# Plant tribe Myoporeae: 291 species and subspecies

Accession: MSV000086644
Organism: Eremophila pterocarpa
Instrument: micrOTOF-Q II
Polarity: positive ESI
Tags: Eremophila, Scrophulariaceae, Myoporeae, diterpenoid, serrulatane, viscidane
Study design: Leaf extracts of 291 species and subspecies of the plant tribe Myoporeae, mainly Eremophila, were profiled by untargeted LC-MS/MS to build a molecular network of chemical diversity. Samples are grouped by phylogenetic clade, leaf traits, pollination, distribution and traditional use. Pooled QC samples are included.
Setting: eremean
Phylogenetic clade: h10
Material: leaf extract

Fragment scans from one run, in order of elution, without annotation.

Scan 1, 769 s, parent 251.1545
peak 83.0488 100
peak 149.0977 59
peak 121.1033 46
peak 107.0829 41
peak 111.0445 40
peak 105.0698 39
peak 93.0698 36
peak 97.0632 36
peak 79.0543 32
peak 95.0843 30

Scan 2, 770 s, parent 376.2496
peak 302.1836 100
peak 293.1881 70
peak 292.2036 58
peak 209.1292 31
peak 303.1894 22
peak 294.1915 18
peak 358.2486 12
peak 275.1768 11
peak 218.1322 7
peak 208.1436 6

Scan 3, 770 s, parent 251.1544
peak 149.0964 100
peak 83.0495 88
peak 111.0440 83
peak 93.0688 80
peak 121.1003 76
peak 105.0712 66
peak 97.0644 65
peak 85.0643 64
peak 107.0862 54
peak 79.0535 49

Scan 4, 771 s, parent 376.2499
peak 302.1888 100
peak 292.2043 82
peak 293.1892 67
peak 209.1271 63
peak 303.1915 19
peak 275.1734 15
peak 218.1298 13
peak 358.2461 13
peak 294.1859 11
peak 210.1230 7

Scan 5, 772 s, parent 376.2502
peak 302.1848 100
peak 292.2010 68
peak 293.1880 52
peak 209.1293 33
peak 358.2453 20
peak 303.1888 17
peak 275.1754 12
peak 294.1922 11
peak 210.1250 8
peak 218.1288 6

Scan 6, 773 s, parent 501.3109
peak 149.0950 100
peak 85.0649 67
peak 121.1025 54
peak 233.1571 49
peak 251.1665 38
peak 151.0740 20
peak 167.1034 14
peak 167.0673 12
peak 150.1039 12
peak 234.1594 12

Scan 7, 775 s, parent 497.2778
peak 167.0694 100
peak 121.1005 19
peak 149.0952 18
peak 168.0744 11
peak 79.0535 10
peak 85.0638 9
peak 233.1520 7
peak 249.1480 7
peak 251.1640 7
peak 123.0792 6

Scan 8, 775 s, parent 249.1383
peak 95.0132 100
peak 83.0489 46
peak 147.0799 34
peak 121.1004 13
peak 85.0642 12
peak 93.0711 11
peak 111.0435 11
peak 149.0960 11
peak 105.0688 10
peak 119.0851 10

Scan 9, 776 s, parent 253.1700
peak 107.0858 100
peak 85.0649 70
peak 81.0700 35
peak 93.0700 35
peak 79.0538 35
peak 135.0805 31
peak 91.0539 20
peak 69.0691 20
peak 67.0540 18
peak 105.0711 15

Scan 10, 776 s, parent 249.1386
peak 95.0129 100
peak 83.0488 35
peak 147.0808 22
peak 119.0853 8
peak 121.1014 8
peak 96.0161 6
peak 93.0701 5
peak 79.0539 5
peak 81.0697 5
peak 91.0539 5

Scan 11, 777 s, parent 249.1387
peak 95.0128 100
peak 83.0488 34
peak 147.0803 24
peak 119.0857 8
peak 121.1006 6
peak 129.0702 5
peak 79.0540 5
peak 93.0695 4
peak 96.0166 4
peak 81.0697 4

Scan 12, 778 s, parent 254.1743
peak 107.0853 100
peak 85.0644 88
peak 135.0806 42
peak 81.0691 38
peak 79.0539 35
peak 93.0708 35
peak 91.0534 29
peak 67.0537 21
peak 105.0689 20
peak 69.0687 19

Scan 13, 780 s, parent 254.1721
peak 107.0858 100
peak 85.0652 93
peak 81.0698 47
peak 79.0537 47
peak 93.0693 45
peak 135.0807 45
peak 91.0549 43
peak 105.0705 28
peak 67.0541 27
peak 69.0679 21

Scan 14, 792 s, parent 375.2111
peak 95.0482 100
peak 302.1869 62
peak 83.0479 58
peak 191.1440 45
peak 201.1218 41
peak 209.1393 39
peak 292.2004 39
peak 293.1977 34
peak 303.2130 27
peak 315.1935 27

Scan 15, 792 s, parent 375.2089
peak 95.0484 100
peak 83.0483 69
peak 201.1249 39
peak 293.1841 26
peak 209.1333 23
peak 315.1873 19
peak 67.0544 18
peak 315.2256 18
peak 302.1808 17
peak 292.2019 15

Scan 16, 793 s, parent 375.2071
peak 95.0493 100
peak 83.0487 75
peak 201.1281 51
peak 315.1994 30
peak 293.1842 17
peak 269.2011 16
peak 191.1429 16
peak 113.0958 14
peak 175.1494 14
peak 149.1194 14

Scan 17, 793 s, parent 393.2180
peak 376.2600 100
peak 191.1398 73
peak 219.1385 39
peak 297.1701 31
peak 175.1486 30
peak 95.0490 28
peak 201.1246 28
peak 133.1007 26
peak 377.2611 25
peak 298.1752 18

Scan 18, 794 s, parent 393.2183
peak 376.2622 100
peak 297.1729 71
peak 191.1426 69
peak 219.1374 63
peak 201.1261 63
peak 95.0501 50
peak 133.1016 38
peak 175.1480 29
peak 377.2609 27
peak 119.0850 25

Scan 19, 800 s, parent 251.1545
peak 95.0123 100
peak 83.0484 39
peak 96.0153 25
peak 147.0820 20
peak 119.0828 16
peak 121.1022 14
peak 81.0676 12
peak 105.0702 12
peak 91.0533 11
peak 173.1294 8

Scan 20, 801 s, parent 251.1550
peak 95.0115 100
peak 83.0475 63
peak 147.0819 30
peak 105.0696 21
peak 119.0857 19
peak 93.0696 16
peak 121.0987 16
peak 81.0706 16
peak 107.0877 10
peak 131.0840 10

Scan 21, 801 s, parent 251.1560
peak 95.0132 100
peak 83.0485 52
peak 147.0779 30
peak 91.0547 24
peak 96.0148 17
peak 93.0701 16
peak 81.0695 16
peak 145.1010 16
peak 121.1023 14
peak 119.0850 13

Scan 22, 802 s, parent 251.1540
peak 95.0135 100
peak 83.0484 49
peak 105.0693 22
peak 93.0730 21
peak 121.1004 20
peak 91.0537 17
peak 107.0824 16
peak 147.0788 16
peak 119.0853 15
peak 81.0672 14

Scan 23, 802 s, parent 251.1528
peak 95.0132 100
peak 83.0493 67
peak 105.0711 28
peak 147.0806 23
peak 121.1030 23
peak 119.0853 22
peak 107.0870 21
peak 93.0686 20
peak 81.0701 16
peak 131.0866 16

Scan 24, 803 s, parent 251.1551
peak 95.0137 100
peak 83.0486 66
peak 93.0699 34
peak 119.0858 32
peak 131.0830 32
peak 121.1007 26
peak 96.0157 25
peak 81.0704 23
peak 145.1011 20
peak 95.0866 19

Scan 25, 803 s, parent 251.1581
peak 95.0131 100
peak 83.0492 59
peak 93.0705 38
peak 119.0850 30
peak 105.0723 22
peak 147.0786 22
peak 81.0691 21
peak 131.0864 21
peak 121.0999 20
peak 79.0523 19

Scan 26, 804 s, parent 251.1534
peak 95.0123 100
peak 83.0484 52
peak 93.0708 36
peak 131.0867 30
peak 121.1007 25
peak 107.0867 23
peak 119.0880 23
peak 147.0773 20
peak 91.0546 20
peak 105.0703 18

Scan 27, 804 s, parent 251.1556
peak 95.0135 100
peak 83.0498 65
peak 119.0867 39
peak 93.0705 31
peak 147.0802 29
peak 105.0717 29
peak 121.0997 27
peak 131.0883 26
peak 95.0844 25
peak 79.0540 22

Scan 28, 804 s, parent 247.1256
peak 95.0133 100
peak 83.0492 93
peak 147.0823 23
peak 93.0708 23
peak 119.0844 19
peak 121.0989 18
peak 91.0537 13
peak 81.0712 12
peak 95.0870 11
peak 67.0539 11

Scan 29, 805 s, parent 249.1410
peak 95.0127 100
peak 83.0499 74
peak 147.0804 36
peak 93.0703 28
peak 105.0681 27
peak 131.0859 24
peak 119.0867 21
peak 91.0558 20
peak 81.0705 19
peak 79.0533 19

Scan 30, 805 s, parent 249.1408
peak 95.0134 100
peak 83.0499 69
peak 93.0697 32
peak 119.0863 31
peak 147.0800 29
peak 105.0695 25
peak 121.1003 25
peak 95.0852 23
peak 81.0696 17
peak 131.0839 16

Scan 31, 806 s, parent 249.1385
peak 95.0129 100
peak 83.0488 90
peak 119.0863 39
peak 147.0792 35
peak 93.0707 33
peak 105.0702 23
peak 107.0848 21
peak 131.0838 19
peak 81.0684 18
peak 91.0542 18

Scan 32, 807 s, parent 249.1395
peak 95.0129 100
peak 83.0485 86
peak 119.0855 36
peak 93.0703 29
peak 107.0865 26
peak 147.0829 25
peak 105.0700 23
peak 95.0865 18
peak 121.1033 18
peak 69.0700 16

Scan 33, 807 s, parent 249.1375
peak 95.0124 100
peak 83.0484 79
peak 93.0699 33
peak 147.0789 33
peak 119.0849 32
peak 105.0701 30
peak 79.0542 27
peak 69.0695 25
peak 107.0850 23
peak 91.0537 22

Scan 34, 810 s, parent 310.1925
peak 215.1440 100
peak 81.0695 77
peak 233.1530 50
peak 95.0857 48
peak 173.0973 47
peak 109.1013 46
peak 187.1481 40
peak 135.1172 40
peak 133.1021 38
peak 145.1013 32

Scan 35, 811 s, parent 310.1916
peak 215.1436 100
peak 81.0698 100
peak 135.1159 65
peak 233.1557 64
peak 109.1005 63
peak 177.0921 59
peak 133.1005 52
peak 95.0849 51
peak 173.0962 42
peak 145.0994 40

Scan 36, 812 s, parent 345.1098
peak 167.0714 100
peak 125.0610 22
peak 121.0652 20
peak 79.0545 19
peak 83.0489 17
peak 93.0695 14
peak 168.0727 13
peak 149.0602 12
peak 191.0748 6
peak 121.0153 6

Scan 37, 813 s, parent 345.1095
peak 167.0704 100
peak 125.0591 17
peak 121.0645 17
peak 79.0547 16
peak 83.0491 15
peak 149.0595 13
peak 168.0738 9
peak 93.0704 9
peak 121.0140 6
peak 163.0749 5

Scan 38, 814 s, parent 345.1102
peak 167.0705 100
peak 121.0645 17
peak 79.0545 16
peak 125.0600 14
peak 83.0492 13
peak 149.0592 11
peak 93.0701 9
peak 168.0747 8
peak 121.0153 6
peak 163.0770 5

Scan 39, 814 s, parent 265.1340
peak 83.0485 100
peak 121.0648 38
peak 167.0682 32
peak 149.0588 27
peak 93.0707 24
peak 79.0541 23
peak 125.0619 20
peak 107.0484 14
peak 117.0710 11
peak 143.0839 10

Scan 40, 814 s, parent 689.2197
peak 167.0702 100
peak 265.1433 42
peak 163.0249 13
peak 345.1191 13
peak 168.0728 9
peak 266.1461 6
peak 121.0128 4
peak 297.1174 4

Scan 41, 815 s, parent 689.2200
peak 167.0701 100
peak 265.1444 41
peak 163.0244 11
peak 345.1198 11
peak 168.0734 10
peak 266.1481 5
peak 297.1163 5
peak 121.0133 4

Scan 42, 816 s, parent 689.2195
peak 167.0706 100
peak 265.1440 43
peak 163.0253 13
peak 345.1200 11
peak 168.0736 8
peak 266.1485 6
peak 297.1152 6

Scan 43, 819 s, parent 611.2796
peak 203.1797 100
peak 147.1180 62
peak 204.1802 16
peak 148.1189 9
peak 105.0678 6
peak 267.1701 5
peak 107.0854 5

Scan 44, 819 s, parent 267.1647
peak 147.1172 100
peak 83.0492 33
peak 105.0716 32
peak 119.0838 24
peak 81.0690 19
peak 79.0548 19
peak 133.0997 15
peak 95.0839 14
peak 167.0674 13
peak 91.0532 12

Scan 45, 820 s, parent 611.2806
peak 203.1801 100
peak 147.1176 63
peak 204.1852 10
peak 167.0699 8
peak 148.1200 6
peak 119.0834 4
peak 267.1768 4

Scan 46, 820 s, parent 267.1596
peak 147.1170 100
peak 105.0710 37
peak 83.0497 30
peak 119.0855 21
peak 81.0696 19
peak 79.0531 16
peak 93.0691 15
peak 95.0853 15
peak 169.0848 15
peak 148.1206 13

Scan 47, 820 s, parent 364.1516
peak 167.0713 100
peak 169.0867 50
peak 83.0490 21
peak 168.0754 14
peak 93.0695 12
peak 79.0558 11
peak 125.0612 11
peak 121.0675 10
peak 73.0098 6
peak 163.0258 6

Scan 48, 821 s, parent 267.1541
peak 147.1173 100
peak 83.0482 56
peak 105.0704 34
peak 169.0852 25
peak 81.0708 23
peak 119.0858 22
peak 203.1800 16
peak 93.0676 16
peak 107.0870 15
peak 133.0988 12

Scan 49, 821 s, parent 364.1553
peak 169.0854 100
peak 167.0703 82
peak 83.0498 32
peak 170.0923 15
peak 168.0762 14
peak 121.0643 9
peak 93.0686 6
peak 163.0204 6
peak 81.0700 6
peak 121.0126 6

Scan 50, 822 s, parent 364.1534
peak 169.0867 100
peak 167.0711 57
peak 83.0488 26
peak 79.0555 11
peak 168.0736 10
peak 170.0884 10
peak 151.0740 7
peak 81.0692 7
peak 121.0142 6
peak 125.0595 5

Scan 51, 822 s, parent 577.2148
peak 167.0708 100
peak 168.0728 13
peak 265.1428 12
peak 313.1066 7
peak 83.0488 7
peak 149.0640 5
peak 247.1281 5
peak 279.1070 5
peak 181.1294 4
peak 266.1439 4

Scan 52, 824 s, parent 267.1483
peak 83.0491 100
peak 81.0688 70
peak 169.0854 51
peak 147.1181 33
peak 105.0688 24
peak 91.0533 16
peak 95.0842 15
peak 93.0699 14
peak 107.0848 14
peak 85.0604 14

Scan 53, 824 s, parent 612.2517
peak 167.0712 100
peak 265.1434 45
peak 203.1787 42
peak 313.0919 22
peak 577.2142 21
peak 147.1144 20
peak 247.1377 13
peak 411.1624 13
peak 168.0708 10
peak 578.2466 9

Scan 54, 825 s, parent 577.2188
peak 167.0710 100
peak 265.1451 11
peak 313.0913 11
peak 168.0740 7
peak 247.1290 6
peak 83.0494 5
peak 279.1077 5
peak 279.1519 4

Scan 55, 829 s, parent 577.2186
peak 167.0706 100
peak 265.1424 15
peak 168.0745 10
peak 247.1335 6
peak 279.1035 6
peak 313.0876 5
peak 147.0293 5
peak 83.0492 5

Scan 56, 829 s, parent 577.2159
peak 167.0707 100
peak 265.1438 14
peak 168.0760 11
peak 313.0952 8
peak 83.0462 6
peak 247.1356 6
peak 279.1009 5
peak 147.0298 4

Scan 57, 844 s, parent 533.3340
peak 203.1797 100
peak 204.1824 19
peak 95.0882 12
peak 107.0988 11
peak 147.1134 9
peak 167.0698 8
peak 175.1470 8
peak 81.0684 8
peak 81.0902 8
peak 121.0993 7

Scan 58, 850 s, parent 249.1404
peak 95.0132 100
peak 83.0499 54
peak 147.0821 30
peak 119.0859 12
peak 133.0643 8
peak 107.0899 7
peak 165.0902 6
peak 111.0368 6
peak 105.0690 6
peak 81.0671 5

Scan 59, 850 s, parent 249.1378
peak 95.0136 100
peak 83.0495 49
peak 147.0785 28
peak 119.0837 19
peak 148.0833 9
peak 121.1020 8
peak 96.0162 7
peak 154.0158 6
peak 105.0700 6
peak 107.0987 6

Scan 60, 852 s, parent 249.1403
peak 95.0135 100
peak 83.0488 53
peak 147.0795 25
peak 129.0694 12
peak 105.0695 12
peak 96.0173 11
peak 151.0741 10
peak 119.0860 8
peak 121.1029 8
peak 145.0921 8
